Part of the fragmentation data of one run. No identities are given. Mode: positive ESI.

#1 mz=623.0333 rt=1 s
477.986|18.3%
540.004|57.3%
623.033|100.0%

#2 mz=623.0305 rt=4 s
455.999|37.0%
475.995|45.1%
477.995|64.2%
539.999|97.6%
623.037|100.0%

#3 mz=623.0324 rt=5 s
396.941|22.2%
415.983|21.0%
540.006|79.0%
623.034|100.0%

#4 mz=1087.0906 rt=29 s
166.085|13.8%
922.006|100.0%
922.213|3.0%
923.017|19.1%
923.990|3.1%

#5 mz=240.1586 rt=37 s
79.051|5.0%
80.049|6.4%
84.078|5.1%
91.052|38.8%
93.067|8.1%
103.053|24.3%
104.053|6.1%
106.064|5.5%
110.074|5.2%
117.057|5.9%
118.064|4.3%
120.080|31.2%
121.063|67.9%
122.066|10.0%
130.064|56.6%
131.048|7.8%
133.051|61.2%
134.054|9.0%
135.065|5.5%
136.072|8.1%
148.074|100.0%
149.079|10.7%

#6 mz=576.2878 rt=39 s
129.104|6.4%
147.113|7.4%
186.120|6.1%
189.092|6.0%
203.103|8.9%
215.137|15.7%
217.082|6.9%
217.117|8.8%
231.095|5.4%
234.138|6.3%
320.171|7.2%
321.172|8.0%
348.168|20.5%
349.167|15.5%
357.177|6.9%
371.224|6.7%
444.173|6.2%
471.235|6.7%
573.325|14.1%
574.279|8.1%
574.353|13.0%
576.289|100.0%

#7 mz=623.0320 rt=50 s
455.987|23.9%
477.988|29.7%
540.010|85.6%
558.011|20.7%
623.035|100.0%

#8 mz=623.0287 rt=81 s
123.994|15.4%
185.946|12.6%
290.930|15.4%
300.076|12.6%
310.055|13.1%
336.941|14.0%
354.940|16.1%
393.115|19.4%
393.974|12.7%
413.975|24.6%
415.968|14.7%
418.098|12.9%
455.990|27.1%
475.987|29.1%
477.994|19.4%
496.068|16.6%
529.107|17.6%
539.940|14.7%
540.014|100.0%
558.014|40.3%
602.004|16.4%
623.029|99.2%

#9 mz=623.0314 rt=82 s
166.083|10.2%
183.022|10.6%
260.059|10.4%
286.935|11.1%
287.952|11.8%
289.967|11.5%
329.960|15.3%
331.947|14.8%
351.962|13.6%
357.139|11.8%
415.968|12.2%
416.964|10.2%
432.402|10.6%
455.972|12.2%
458.986|11.8%
478.003|26.8%
482.327|11.9%
484.174|11.5%
488.969|10.2%
539.997|53.7%
558.017|11.0%
623.028|100.0%

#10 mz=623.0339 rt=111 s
99.051|17.3%
153.049|15.1%
252.931|17.5%
289.949|16.0%
305.948|18.8%
310.954|14.5%
331.950|40.3%
341.991|20.0%
393.970|26.8%
413.983|17.6%
415.976|20.0%
416.019|15.1%
455.991|45.8%
457.978|21.5%
475.990|18.5%
477.989|71.6%
478.966|15.6%
539.999|100.0%
540.114|14.7%
541.012|14.7%
558.012|30.0%
623.034|81.0%

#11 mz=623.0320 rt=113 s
99.993|8.6%
125.988|8.7%
159.022|10.0%
212.985|9.8%
217.053|9.4%
297.998|9.8%
325.100|7.8%
332.052|12.0%
393.975|12.3%
396.035|9.4%
413.983|11.9%
415.972|9.7%
435.810|7.4%
446.807|7.6%
456.000|8.0%
467.932|9.0%
477.991|18.8%
539.006|7.5%
540.010|53.2%
540.195|8.5%
558.011|22.2%
623.032|100.0%

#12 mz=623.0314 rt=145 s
177.045|8.6%
204.976|9.3%
290.984|9.0%
311.943|9.8%
331.945|18.6%
333.945|8.0%
348.949|10.3%
353.952|9.9%
393.969|19.4%
395.998|8.9%
413.973|13.2%
415.969|13.9%
416.964|8.9%
429.925|9.9%
455.984|11.8%
476.002|11.1%
477.989|22.5%
478.999|8.5%
540.003|64.3%
541.003|15.4%
558.011|44.5%
623.027|100.0%

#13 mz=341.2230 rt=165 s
83.058|13.0%
84.077|20.1%
86.095|8.3%
110.070|100.0%
126.077|9.2%
129.101|19.2%
155.090|12.2%
175.140|12.7%
185.128|26.3%
203.127|8.3%
228.211|14.0%
229.157|19.4%
235.122|10.3%
235.782|10.9%
236.175|12.4%
252.143|8.6%
267.165|14.3%
272.132|10.6%
274.212|15.1%
280.163|37.3%
315.199|20.6%
316.201|13.4%

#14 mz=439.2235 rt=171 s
110.069|48.0%
136.074|15.8%
143.118|31.7%
166.084|11.1%
171.111|16.6%
199.111|12.4%
201.116|11.8%
213.086|13.9%
215.139|54.2%
216.139|15.3%
221.103|15.2%
227.103|15.0%
235.120|13.2%
352.196|24.2%
354.170|100.0%
354.674|25.4%
355.173|11.9%
356.144|31.9%
357.153|12.5%
389.692|10.6%
396.149|18.2%
424.144|30.9%

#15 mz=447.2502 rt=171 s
129.100|26.2%
132.102|13.7%
136.073|22.0%
141.068|13.7%
155.077|18.2%
171.113|14.7%
173.126|16.2%
186.127|13.9%
187.143|28.9%
197.130|18.6%
201.124|36.4%
215.135|13.3%
228.133|15.6%
229.156|16.2%
239.111|15.4%
248.137|13.2%
315.160|20.4%
316.166|15.3%
317.172|14.1%
357.201|29.3%
365.721|42.1%
447.250|100.0%

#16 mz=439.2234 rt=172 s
84.079|14.8%
110.068|51.4%
120.077|17.9%
129.101|32.4%
130.087|17.3%
132.100|20.8%
136.076|42.6%
141.102|15.2%
166.086|23.6%
171.109|15.1%
182.078|23.3%
215.138|100.0%
227.104|25.8%
228.134|14.8%
229.156|20.8%
277.152|18.1%
296.111|14.5%
331.662|25.9%
354.166|50.7%
354.677|20.6%
389.169|17.7%
389.682|15.9%

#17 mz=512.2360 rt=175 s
110.071|80.0%
116.069|100.0%
129.101|24.0%
136.073|30.0%
155.079|15.0%
187.068|15.8%
215.136|40.3%
217.085|15.2%
217.114|14.1%
229.121|15.2%
229.151|33.1%
239.115|18.0%
249.097|17.0%
254.124|14.2%
267.109|29.7%
275.124|18.5%
278.114|13.3%
284.131|13.5%
353.185|14.8%
355.179|13.7%
368.200|14.1%
439.162|22.0%

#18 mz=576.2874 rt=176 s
110.069|14.2%
129.099|4.7%
130.085|4.7%
147.109|3.2%
216.137|3.8%
217.085|2.6%
229.152|2.5%
230.112|4.6%
265.130|2.9%
320.168|10.7%
321.174|9.2%
348.167|30.6%
349.167|10.4%
371.155|4.3%
471.239|9.6%
471.738|3.4%
491.276|2.9%
560.246|5.2%
567.282|5.2%
571.272|2.4%
574.297|2.6%
576.287|100.0%

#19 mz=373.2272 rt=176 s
84.079|15.5%
86.097|10.6%
120.078|14.5%
129.065|14.6%
129.101|100.0%
130.105|15.6%
141.100|10.7%
170.062|11.5%
173.127|22.1%
175.118|21.0%
183.110|12.5%
185.052|11.9%
197.169|14.6%
201.122|47.8%
215.135|13.9%
229.149|31.4%
240.094|12.7%
240.132|43.3%
242.190|14.1%
243.176|10.6%
260.196|25.3%
286.140|15.6%

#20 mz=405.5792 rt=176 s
84.079|8.4%
86.093|16.5%
110.071|8.8%
112.082|8.4%
116.071|9.1%
129.100|100.0%
130.106|8.5%
141.102|9.4%
143.115|9.5%
157.105|11.6%
182.085|7.9%
187.107|20.6%
229.150|8.1%
230.154|9.3%
240.133|19.5%
244.171|7.8%
251.151|9.1%
277.152|7.9%
310.173|8.6%
358.185|24.0%
386.178|32.5%
387.187|10.5%

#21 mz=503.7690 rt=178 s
116.067|11.9%
120.078|12.6%
129.100|19.9%
130.082|16.3%
143.117|11.5%
147.111|32.6%
157.133|10.5%
185.126|17.2%
187.108|15.8%
189.122|15.4%
197.121|10.9%
203.107|10.7%
229.154|14.7%
243.136|19.9%
279.134|11.2%
294.180|43.5%
299.167|10.9%
344.197|10.7%
386.708|10.0%
399.712|12.8%
435.234|10.0%
503.764|100.0%

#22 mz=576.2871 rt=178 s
132.097|20.0%
136.076|12.8%
187.108|17.7%
188.110|14.5%
201.121|22.4%
217.080|13.1%
217.112|15.7%
229.117|17.7%
229.154|18.9%
230.074|16.6%
253.124|15.0%
283.142|13.2%
316.121|18.3%
320.174|23.5%
321.170|12.6%
348.177|25.1%
462.241|13.5%
472.243|13.6%
573.356|13.4%
574.273|18.2%
574.329|14.2%
576.287|100.0%

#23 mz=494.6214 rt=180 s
110.071|16.8%
129.100|50.2%
187.108|37.3%
197.128|32.4%
202.076|15.9%
214.127|14.5%
215.100|27.5%
215.139|34.0%
216.091|17.2%
217.117|16.0%
230.147|18.6%
236.142|19.2%
254.149|21.2%
263.137|25.9%
268.137|19.2%
281.151|19.8%
386.176|27.8%
399.231|27.6%
439.275|19.4%
456.291|100.0%
457.290|16.3%
471.270|20.4%

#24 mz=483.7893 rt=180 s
86.093|22.1%
129.100|57.0%
132.101|16.7%
136.074|30.8%
169.098|16.6%
175.114|16.1%
197.127|39.1%
201.119|15.1%
212.142|15.9%
229.120|14.7%
229.152|31.6%
230.144|24.5%
243.131|31.7%
251.102|19.5%
253.120|12.7%
254.151|11.7%
383.192|16.5%
439.268|16.3%
456.293|95.9%
457.296|20.3%
474.782|11.7%
483.791|100.0%

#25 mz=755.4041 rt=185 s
200.099|39.0%
213.086|22.7%
230.113|91.8%
285.160|33.4%
314.140|25.0%
325.148|18.5%
343.195|55.8%
359.119|30.3%
385.216|21.6%
396.200|17.1%
398.241|23.6%
413.214|54.8%
438.233|20.6%
481.271|23.4%
488.166|21.0%
498.303|47.3%
509.276|33.6%
515.242|42.7%
526.297|100.0%
527.298|58.1%
640.294|15.0%
755.404|82.8%

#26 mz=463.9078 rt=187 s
86.094|30.6%
110.069|64.4%
120.078|42.0%
129.103|70.8%
136.076|22.7%
157.060|28.9%
201.122|30.7%
202.083|16.3%
215.137|100.0%
216.143|18.7%
227.102|16.2%
235.109|19.9%
243.132|40.7%
263.141|17.4%
265.154|23.8%
267.107|48.6%
295.128|18.1%
331.139|16.0%
354.167|17.7%
356.147|22.9%
361.182|19.2%
444.215|16.5%

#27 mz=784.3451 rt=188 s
203.133|11.7%
212.102|47.0%
309.116|12.0%
325.185|30.9%
327.098|14.2%
345.105|20.7%
353.177|15.2%
440.250|16.5%
442.157|14.3%
488.261|11.7%
538.187|12.0%
539.175|20.2%
556.201|24.4%
575.209|11.8%
624.266|23.7%
642.291|13.8%
651.276|17.0%
652.253|39.4%
653.256|14.0%
669.281|100.0%
670.286|34.4%
671.283|18.0%

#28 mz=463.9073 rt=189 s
86.095|36.4%
102.050|29.8%
104.050|39.3%
110.070|26.4%
120.078|80.6%
129.101|43.6%
136.074|48.2%
150.056|24.6%
186.122|26.9%
187.107|41.9%
201.123|42.6%
202.079|30.6%
214.118|31.6%
215.140|100.0%
216.139|35.3%
243.133|46.4%
244.091|37.9%
263.138|26.4%
265.154|62.4%
281.147|49.9%
332.158|25.5%
349.153|50.2%

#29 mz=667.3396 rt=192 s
120.078|6.7%
129.101|5.9%
133.059|8.8%
213.086|6.8%
215.138|6.9%
229.119|8.5%
229.155|8.7%
230.112|100.0%
231.113|12.5%
251.103|7.2%
263.138|6.0%
279.134|7.7%
297.156|47.6%
298.159|5.3%
325.148|23.3%
326.144|8.4%
343.194|19.0%
410.252|6.8%
438.229|7.8%
439.241|9.8%
565.189|5.4%
567.263|6.2%

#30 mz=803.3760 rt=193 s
201.121|14.1%
242.114|14.5%
298.178|16.0%
311.135|12.7%
415.252|79.2%
416.253|19.2%
424.219|16.4%
442.228|13.7%
472.276|22.4%
473.281|14.3%
537.194|16.0%
555.201|37.4%
559.309|39.4%
560.304|14.4%
573.209|23.1%
650.276|18.2%
668.288|81.8%
669.286|31.0%
670.294|16.5%
686.296|70.2%
687.307|22.1%
803.377|100.0%

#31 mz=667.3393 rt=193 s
86.093|6.4%
129.101|4.6%
136.074|4.4%
167.083|4.2%
183.149|4.5%
201.121|4.4%
203.110|5.7%
213.081|10.4%
229.153|4.6%
230.113|100.0%
231.113|11.4%
263.135|10.6%
297.151|28.7%
298.154|8.9%
325.151|23.4%
326.155|8.9%
343.193|6.2%
410.252|5.1%
438.230|5.6%
476.218|4.3%
650.305|4.5%
664.337|5.0%

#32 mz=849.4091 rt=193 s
213.088|5.9%
229.156|3.7%
230.111|5.0%
244.127|3.4%
256.075|3.8%
348.162|10.0%
445.207|5.0%
484.245|6.1%
502.247|19.4%
503.259|6.4%
504.252|5.5%
531.241|4.0%
560.255|4.5%
561.249|6.9%
639.308|5.6%
661.288|4.7%
718.320|4.9%
803.409|3.4%
808.004|11.7%
831.406|3.7%
846.400|4.1%
849.410|100.0%

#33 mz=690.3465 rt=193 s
185.090|12.6%
185.127|19.3%
189.085|10.3%
203.098|6.9%
217.116|7.3%
226.122|7.3%
251.106|20.1%
256.128|8.1%
263.133|7.5%
268.127|17.0%
286.139|20.1%
339.161|10.6%
353.217|6.7%
387.222|18.1%
399.168|7.3%
417.182|6.8%
435.190|100.0%
436.191|16.3%
437.185|8.0%
474.262|12.4%
506.228|17.4%
690.347|17.2%

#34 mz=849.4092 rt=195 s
167.086|2.5%
215.142|3.0%
216.140|2.7%
314.214|2.9%
320.174|3.4%
348.165|13.2%
408.188|3.6%
502.248|16.1%
503.255|2.8%
593.284|2.7%
609.260|2.6%
639.304|4.6%
660.429|4.3%
661.296|6.1%
700.309|2.7%
718.305|4.2%
719.323|4.3%
808.007|3.0%
831.390|3.3%
832.408|3.1%
847.396|4.2%
849.407|100.0%

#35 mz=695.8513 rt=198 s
229.160|16.2%
244.095|72.0%
280.134|14.8%
351.197|27.8%
352.219|15.2%
357.172|60.4%
358.180|23.4%
497.232|26.7%
514.264|24.4%
549.259|15.8%
567.271|18.7%
570.326|13.9%
574.813|15.0%
596.304|15.2%
613.326|29.7%
674.353|21.5%
684.357|29.6%
685.354|22.0%
693.325|16.1%
693.859|16.7%
694.320|21.1%
695.847|100.0%

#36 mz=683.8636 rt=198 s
219.143|7.2%
229.153|30.6%
273.133|7.9%
277.112|9.1%
295.164|9.3%
406.155|7.4%
415.213|8.3%
456.171|12.0%
459.265|6.8%
470.296|18.9%
471.259|11.4%
472.235|8.8%
502.166|7.3%
504.221|7.8%
511.254|9.2%
674.372|14.7%
675.367|10.6%
680.314|7.9%
680.361|10.5%
681.316|16.2%
681.364|14.9%
683.862|100.0%

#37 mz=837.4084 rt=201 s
187.142|19.6%
284.088|12.0%
301.117|33.7%
306.140|19.5%
323.184|13.2%
386.200|15.8%
415.191|11.7%
424.146|14.6%
441.165|30.8%
458.208|11.2%
515.241|64.7%
606.242|14.6%
623.282|17.3%
629.323|12.0%
638.286|24.1%
655.304|12.4%
672.329|19.0%
794.406|46.1%
795.406|12.4%
820.385|31.1%
821.377|15.4%
837.407|100.0%

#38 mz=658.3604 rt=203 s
129.101|18.4%
215.137|23.0%
279.132|91.4%
280.138|16.0%
285.165|17.8%
299.179|17.3%
386.725|24.2%
387.224|17.3%
394.205|18.8%
415.251|16.5%
435.256|22.5%
447.220|16.7%
481.285|21.5%
508.758|64.2%
509.259|44.5%
509.766|18.5%
519.299|23.8%
544.279|18.9%
655.375|22.2%
656.353|34.4%
656.803|18.8%
658.364|100.0%

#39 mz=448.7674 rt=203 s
86.096|4.0%
120.077|4.8%
132.104|5.0%
136.074|5.5%
150.056|5.6%
201.122|6.6%
203.063|3.8%
240.146|9.9%
246.189|3.6%
268.138|6.6%
287.138|3.3%
298.136|4.0%
327.704|8.3%
362.692|3.6%
369.221|4.7%
392.227|43.5%
392.726|18.7%
393.230|7.1%
417.251|7.3%
418.244|4.0%
419.252|5.7%
448.767|100.0%

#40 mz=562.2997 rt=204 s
86.093|31.5%
102.053|50.9%
110.068|21.7%
120.080|42.4%
129.100|41.6%
132.098|19.7%
136.074|96.6%
171.076|95.8%
172.076|22.5%
187.106|23.5%
187.142|23.3%
189.087|51.3%
201.121|48.6%
215.137|33.1%
228.131|26.4%
229.155|47.8%
245.186|30.0%
249.157|22.2%
300.120|100.0%
326.149|38.7%
328.150|19.5%
439.228|37.1%

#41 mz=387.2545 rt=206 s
86.094|21.6%
120.081|27.5%
129.099|28.7%
157.106|11.2%
185.101|13.5%
215.138|11.2%
229.153|11.7%
234.172|17.0%
242.192|35.4%
247.182|23.6%
248.172|23.0%
253.165|68.8%
254.160|10.8%
263.138|100.0%
268.172|23.4%
270.192|30.8%
287.218|79.8%
290.719|45.9%
291.221|19.5%
304.712|11.5%
322.208|12.8%
387.255|12.1%

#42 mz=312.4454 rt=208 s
84.078|20.5%
86.093|34.3%
110.069|83.2%
111.074|20.5%
112.084|18.8%
115.084|21.2%
120.078|39.1%
129.101|40.0%
136.074|37.9%
155.082|44.6%
156.077|98.9%
157.107|92.4%
175.116|17.5%
183.144|22.8%
200.137|24.6%
225.170|70.6%
231.125|31.7%
242.197|67.8%
243.199|18.0%
269.209|19.9%
270.193|100.0%
300.158|21.4%

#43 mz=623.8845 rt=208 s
156.076|8.9%
201.121|8.6%
215.136|9.5%
229.151|6.2%
232.127|13.0%
233.160|9.6%
261.157|9.2%
281.153|6.7%
343.158|8.9%
346.140|14.9%
358.156|5.7%
361.172|6.1%
362.167|6.5%
390.198|5.9%
504.242|6.1%
505.224|6.2%
576.303|6.8%
621.312|20.4%
622.028|100.0%
622.244|5.8%
622.327|11.9%
623.883|24.7%

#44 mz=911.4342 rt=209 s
231.096|13.2%
242.148|16.2%
249.105|14.6%
258.143|34.7%
277.154|16.1%
342.130|18.1%
343.230|15.0%
371.227|48.5%
422.158|23.2%
422.210|14.6%
506.313|15.4%
523.206|18.5%
541.212|28.1%
542.215|14.6%
550.247|15.5%
635.334|13.8%
663.332|49.9%
664.352|13.7%
792.370|51.5%
908.446|13.1%
909.394|12.8%
911.430|100.0%

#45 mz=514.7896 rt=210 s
86.093|20.6%
120.080|16.4%
186.121|12.6%
187.086|9.6%
187.144|15.7%
197.135|9.8%
214.119|20.2%
215.137|100.0%
216.143|20.2%
223.156|11.2%
242.148|9.7%
243.134|59.9%
245.187|14.8%
251.149|17.1%
272.159|10.6%
286.140|13.2%
357.174|25.7%
442.262|10.9%
456.239|13.8%
460.254|22.4%
512.317|20.2%
514.786|21.5%

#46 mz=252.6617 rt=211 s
84.078|31.7%
85.084|7.6%
86.094|6.9%
101.099|5.7%
102.082|8.5%
103.053|43.8%
112.073|6.2%
120.079|100.0%
120.150|6.3%
129.100|52.3%
131.050|6.3%
141.099|7.5%
152.144|6.0%
153.148|8.4%
170.069|7.4%
179.012|7.3%
195.149|7.9%
197.164|12.6%
197.187|6.3%
214.062|6.5%
224.181|7.4%
225.167|12.2%

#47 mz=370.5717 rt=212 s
84.078|36.8%
86.094|25.9%
110.068|26.2%
112.087|25.2%
120.077|69.5%
129.103|48.0%
130.081|23.1%
147.111|26.8%
155.078|54.6%
157.105|48.2%
159.089|72.3%
199.181|25.7%
218.150|33.4%
225.169|37.5%
235.120|22.3%
242.195|49.6%
270.196|42.1%
271.184|33.7%
284.126|64.8%
285.132|20.8%
355.278|100.0%
364.229|28.2%

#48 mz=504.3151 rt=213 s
120.079|12.0%
129.100|15.2%
136.061|4.2%
136.075|5.0%
141.099|3.7%
159.089|8.4%
160.091|4.6%
167.089|4.6%
173.126|5.3%
183.113|4.1%
197.161|5.4%
201.122|5.5%
202.081|5.4%
215.140|5.0%
217.133|6.8%
230.075|4.9%
242.187|5.4%
243.138|5.1%
263.138|100.0%
264.141|15.1%
376.227|5.4%
504.314|6.7%

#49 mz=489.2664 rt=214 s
86.094|40.6%
120.080|17.9%
129.101|22.2%
136.074|88.9%
143.119|19.9%
147.110|18.9%
187.073|17.4%
197.125|17.0%
199.180|23.8%
201.122|100.0%
202.125|21.5%
215.138|57.1%
229.118|42.8%
229.153|42.2%
242.147|25.0%
243.134|78.5%
258.142|56.2%
261.147|16.8%
263.138|55.0%
277.158|18.3%
344.181|27.5%
357.174|17.3%

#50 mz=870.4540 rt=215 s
215.134|7.0%
243.130|6.1%
274.102|6.0%
341.180|5.8%
370.168|7.0%
398.169|34.8%
497.233|23.2%
498.238|14.9%
610.312|8.6%
611.310|6.9%
622.281|13.7%
623.284|8.4%
628.326|100.0%
629.331|30.1%
638.780|6.0%
640.290|16.2%
641.282|10.0%
642.311|6.1%
721.350|6.4%
739.368|34.3%
740.369|12.0%
870.456|67.6%

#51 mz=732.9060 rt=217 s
213.084|11.0%
226.120|12.6%
229.154|13.1%
243.138|12.9%
270.181|14.7%
292.125|14.6%
362.201|13.6%
415.258|15.6%
439.220|15.4%
484.250|12.7%
517.276|19.7%
544.818|13.9%
555.357|15.3%
570.284|13.4%
728.707|12.4%
729.353|15.1%
729.819|17.6%
729.915|23.9%
730.342|23.7%
730.393|51.0%
731.360|11.7%
732.903|100.0%

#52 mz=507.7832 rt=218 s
120.077|19.4%
129.102|21.2%
159.091|23.2%
166.084|10.3%
173.127|86.4%
185.164|12.9%
200.141|13.4%
201.121|33.2%
215.137|100.0%
216.140|15.2%
228.133|11.5%
229.120|13.0%
229.153|26.2%
230.075|35.3%
263.142|28.4%
277.117|12.6%
279.168|19.8%
298.155|17.0%
302.172|19.4%
315.181|12.0%
343.160|21.0%
500.271|33.9%

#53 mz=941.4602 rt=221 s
201.121|5.8%
211.142|16.9%
293.109|11.9%
298.173|6.3%
350.131|5.7%
374.207|19.1%
375.206|5.2%
411.260|13.8%
503.254|22.3%
504.246|5.6%
531.209|15.2%
532.211|9.8%
556.312|5.1%
560.276|6.1%
574.317|14.6%
685.342|6.6%
703.370|12.3%
741.346|100.0%
742.346|46.8%
743.344|6.9%
760.377|8.4%
941.460|78.7%

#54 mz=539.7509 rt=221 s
120.078|24.9%
129.100|12.5%
132.099|7.5%
136.074|41.2%
141.101|8.4%
169.097|11.8%
197.123|10.5%
201.122|8.9%
215.137|49.8%
229.154|21.0%
233.163|14.1%
243.132|59.5%
244.164|10.0%
249.153|9.0%
279.171|13.4%
286.174|28.4%
295.165|100.0%
296.167|18.1%
298.135|11.1%
299.139|8.1%
492.228|8.5%
537.275|7.5%

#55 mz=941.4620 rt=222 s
183.149|10.1%
201.123|6.4%
211.142|10.7%
212.144|6.4%
298.178|5.6%
374.209|18.0%
411.258|13.6%
445.171|4.6%
475.249|6.4%
503.245|28.4%
504.259|5.8%
531.210|15.5%
556.308|4.8%
560.272|9.9%
574.316|6.8%
685.354|7.1%
703.367|10.6%
741.343|100.0%
741.443|4.4%
742.345|28.6%
743.351|6.3%
941.455|40.4%

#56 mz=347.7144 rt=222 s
86.093|8.7%
86.110|12.1%
110.069|43.6%
111.075|8.1%
120.079|30.7%
132.097|8.2%
136.070|20.2%
178.132|28.7%
214.154|11.4%
223.155|81.2%
224.159|12.6%
231.122|8.9%
234.145|8.8%
251.149|100.0%
252.123|8.3%
252.148|21.1%
268.173|8.4%
299.147|10.3%
302.158|8.2%
316.173|8.9%
344.173|22.2%
345.178|17.1%

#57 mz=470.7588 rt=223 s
120.079|100.0%
121.084|11.4%
136.074|23.9%
182.076|13.5%
183.147|12.0%
200.141|15.2%
201.120|17.0%
215.139|25.2%
228.129|11.5%
231.174|10.3%
233.163|72.9%
243.130|15.0%
245.191|10.0%
248.162|23.5%
282.147|11.4%
284.199|10.8%
332.160|13.3%
342.195|10.3%
428.251|11.4%
446.261|54.7%
447.265|9.7%
470.758|15.2%

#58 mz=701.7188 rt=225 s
120.075|4.1%
187.106|4.0%
189.087|10.0%
215.141|4.0%
217.116|4.7%
226.085|4.1%
401.199|3.7%
472.258|4.8%
473.252|4.6%
494.733|4.3%
513.241|3.4%
513.280|3.8%
557.759|3.6%
581.258|3.7%
639.021|4.1%
639.358|3.8%
693.266|3.9%
695.713|4.5%
696.379|3.6%
698.390|4.6%
699.345|5.0%
701.719|100.0%

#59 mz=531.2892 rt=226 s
84.045|2.5%
86.095|2.6%
120.078|9.5%
121.083|3.3%
187.144|5.2%
201.121|2.7%
215.137|100.0%
216.142|9.4%
217.081|4.7%
229.115|2.2%
229.151|3.9%
272.190|2.5%
295.173|5.5%
331.169|2.2%
350.691|3.3%
362.206|14.4%
399.217|2.5%
424.222|3.5%
424.727|3.9%
459.225|3.2%
472.751|2.2%
531.288|6.2%

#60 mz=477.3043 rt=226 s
86.096|4.8%
136.073|4.2%
147.111|5.6%
199.179|100.0%
200.181|19.5%
215.139|33.5%
218.146|7.5%
227.175|95.9%
228.176|12.5%
229.155|5.3%
243.131|7.8%
263.136|5.6%
284.123|39.4%
285.124|5.5%
307.675|13.5%
331.235|12.6%
364.221|6.2%
369.210|11.9%
397.207|23.1%
440.250|10.3%
468.243|13.9%
475.248|5.1%

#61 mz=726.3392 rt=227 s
132.099|19.7%
159.092|16.2%
185.163|19.0%
229.154|24.4%
230.160|14.5%
240.140|24.9%
243.143|16.5%
300.185|15.5%
357.154|16.5%
429.194|33.8%
472.198|19.3%
542.237|40.2%
580.307|14.7%
597.334|15.2%
611.289|16.2%
652.663|18.2%
715.116|15.5%
717.367|17.1%
723.404|20.3%
724.025|27.6%
724.340|30.5%
726.337|100.0%

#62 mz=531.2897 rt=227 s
120.079|17.6%
159.093|3.1%
187.144|11.1%
188.146|2.8%
201.122|4.0%
215.138|100.0%
216.097|3.0%
216.140|9.9%
217.079|6.2%
286.140|2.3%
295.174|4.3%
313.151|5.6%
331.178|2.7%
362.208|13.3%
363.207|2.5%
364.220|2.5%
410.224|2.4%
415.220|3.1%
424.228|4.5%
472.226|3.4%
473.256|2.8%
531.286|3.8%

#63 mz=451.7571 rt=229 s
86.094|13.5%
120.079|10.8%
173.127|100.0%
174.131|12.1%
175.118|6.1%
184.069|9.2%
185.102|8.7%
201.121|14.4%
202.082|9.9%
230.076|19.9%
237.132|14.4%
249.122|6.5%
254.159|25.9%
271.174|6.0%
288.203|7.4%
302.171|7.2%
304.162|6.0%
351.699|7.5%
373.234|8.2%
384.199|7.9%
401.226|19.2%
417.245|12.7%

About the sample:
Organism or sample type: Homo sapiens
Acquired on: maXis
Study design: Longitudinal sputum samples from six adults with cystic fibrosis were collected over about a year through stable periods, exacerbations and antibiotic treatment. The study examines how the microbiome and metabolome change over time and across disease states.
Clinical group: cystic fibrosis
Method: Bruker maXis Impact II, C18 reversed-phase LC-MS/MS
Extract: ethyl acetate and methanol
Material: sputum
Title: Longitudinal CF Sputum Samples
Tags: Cystic Fibrosis
